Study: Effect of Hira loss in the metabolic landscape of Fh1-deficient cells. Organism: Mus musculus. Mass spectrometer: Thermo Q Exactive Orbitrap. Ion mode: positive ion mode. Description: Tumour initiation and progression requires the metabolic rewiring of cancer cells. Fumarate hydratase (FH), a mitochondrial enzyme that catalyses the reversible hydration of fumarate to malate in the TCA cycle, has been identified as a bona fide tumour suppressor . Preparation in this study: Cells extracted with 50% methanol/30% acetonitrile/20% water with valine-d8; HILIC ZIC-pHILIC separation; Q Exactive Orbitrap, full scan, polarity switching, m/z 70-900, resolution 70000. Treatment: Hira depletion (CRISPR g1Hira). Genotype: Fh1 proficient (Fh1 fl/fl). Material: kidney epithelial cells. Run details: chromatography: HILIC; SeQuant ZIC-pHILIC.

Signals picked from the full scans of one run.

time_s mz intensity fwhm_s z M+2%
1074 146.165 6.9e5 59 - -
1075 74.060 7.0e5 56 - -
1075 221.138 2.6e5 58 - -
1075 236.081 2.4e5 45 - -
1077 125.071 1.2e6 60 - -
1077 406.690 3.0e5 30 - -
1077 90.055 2.3e5 51 - -
1082 88.076 1.9e6 18 - -
1082 90.091 1.6e6 21 - -
1082 158.165 4.6e5 58 - -
1083 213.094 1.1e6 65 - -
1083 406.189 9.4e5 85 - -
1083 212.081 8.0e5 31 - -
1083 92.071 4.2e5 24 - -
1083 212.112 3.9e5 22 - -
1085 618.071 4.0e5 7 - -
1085 98.983 3.7e5 11 - -
1087 617.946 3.4e5 13 - -
1088 128.082 2.9e5 73 - -
1088 706.081 2.3e5 14 - -
1091 445.666 3.9e5 43 - -
1096 125.071 1.1e6 9 - -
1096 156.077 3.6e5 96 - -
1098 100.112 2.8e5 22 - -
1099 399.144 3.0e5 84 - -
1100 358.050 3.2e5 84 - -
1100 272.146 2.2e5 14 - -
1100 617.822 2.2e5 21 - -
1101 212.077 3.6e5 43 - -
1101 332.185 2.7e5 15 - -
1102 212.061 2.3e5 11 - -
1104 271.143 2.3e6 22 - -
1108 143.081 1.2e6 61 - -
1111 231.133 3.3e5 104 - -
1111 617.946 2.5e5 11 - -
1111 285.182 2.5e5 19 - -
1115 213.094 1.2e6 41 - -
1115 122.081 2.3e5 69 - -
1117 83.060 2.6e6 65 - -
1117 88.076 2.1e6 38 1 -
